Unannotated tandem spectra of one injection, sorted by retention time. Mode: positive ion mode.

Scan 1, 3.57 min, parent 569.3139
```text
569.314(100)
```

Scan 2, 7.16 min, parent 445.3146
```text
115.964(5)
445.313(100)
```

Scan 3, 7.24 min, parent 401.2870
```text
281.249(12)
401.287(100)
```

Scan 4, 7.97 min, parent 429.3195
```text
309.278(29)
310.280(5)
429.319(100)
```

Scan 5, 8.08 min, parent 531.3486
```text
133.086(6)
177.115(7)
411.306(7)
531.350(100)
```

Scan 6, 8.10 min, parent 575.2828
```text
455.331(9)
456.337(5)
575.281(100)
```

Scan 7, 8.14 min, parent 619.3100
```text
499.361(9)
619.309(100)
```

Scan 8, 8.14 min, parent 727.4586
```text
727.460(100)
```

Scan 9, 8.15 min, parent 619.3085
```text
247.205(1)
291.227(2)
499.357(8)
500.364(3)
539.351(2)
617.418(1)
619.307(100)
```

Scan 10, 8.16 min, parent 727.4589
```text
727.459(100)
```

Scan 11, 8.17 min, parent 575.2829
```text
133.085(13)
291.234(5)
455.332(7)
456.332(6)
575.280(100)
```

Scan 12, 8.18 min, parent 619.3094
```text
133.086(1)
247.207(3)
499.360(9)
500.361(3)
539.350(2)
619.310(100)
```

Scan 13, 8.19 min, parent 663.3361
```text
291.232(2)
543.386(5)
544.385(1)
561.393(1)
563.403(2)
583.378(2)
663.336(100)
```

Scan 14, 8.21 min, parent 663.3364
```text
133.084(3)
543.384(5)
544.389(2)
562.396(1)
563.400(3)
663.335(100)
```

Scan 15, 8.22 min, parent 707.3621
```text
534.339(3)
534.838(2)
587.411(3)
605.420(5)
606.433(2)
607.433(4)
608.436(2)
707.362(100)
```

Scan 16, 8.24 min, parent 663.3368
```text
133.086(4)
490.305(6)
543.387(4)
663.337(100)
```

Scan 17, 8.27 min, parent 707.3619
```text
587.408(5)
605.421(4)
606.419(5)
607.431(5)
707.360(100)
```

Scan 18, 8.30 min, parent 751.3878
```text
133.088(4)
649.447(6)
650.451(5)
751.387(100)
```

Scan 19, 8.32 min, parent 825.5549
```text
825.554(100)
```

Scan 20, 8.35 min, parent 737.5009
```text
737.500(100)
```

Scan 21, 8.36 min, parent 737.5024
```text
737.501(100)
```

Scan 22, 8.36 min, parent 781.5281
```text
781.527(100)
```

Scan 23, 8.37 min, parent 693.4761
```text
693.475(100)
```

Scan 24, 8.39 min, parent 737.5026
```text
737.502(100)
```

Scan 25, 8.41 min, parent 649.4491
```text
649.449(100)
```

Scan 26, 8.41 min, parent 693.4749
```text
693.475(100)
```

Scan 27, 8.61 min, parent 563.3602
```text
133.084(6)
144.078(11)
177.115(9)
289.173(5)
563.360(100)
```

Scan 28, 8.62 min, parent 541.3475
```text
133.086(10)
333.186(6)
334.193(4)
541.346(100)
```

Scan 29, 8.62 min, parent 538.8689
```text
133.087(100)
144.079(53)
166.092(52)
333.188(38)
377.217(46)
```

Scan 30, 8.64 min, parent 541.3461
```text
133.086(7)
289.162(4)
333.187(5)
541.345(100)
```

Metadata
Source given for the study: Homo sapiens
Acquired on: maXis
This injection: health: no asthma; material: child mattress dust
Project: Mattress Dust
Tags: asthma
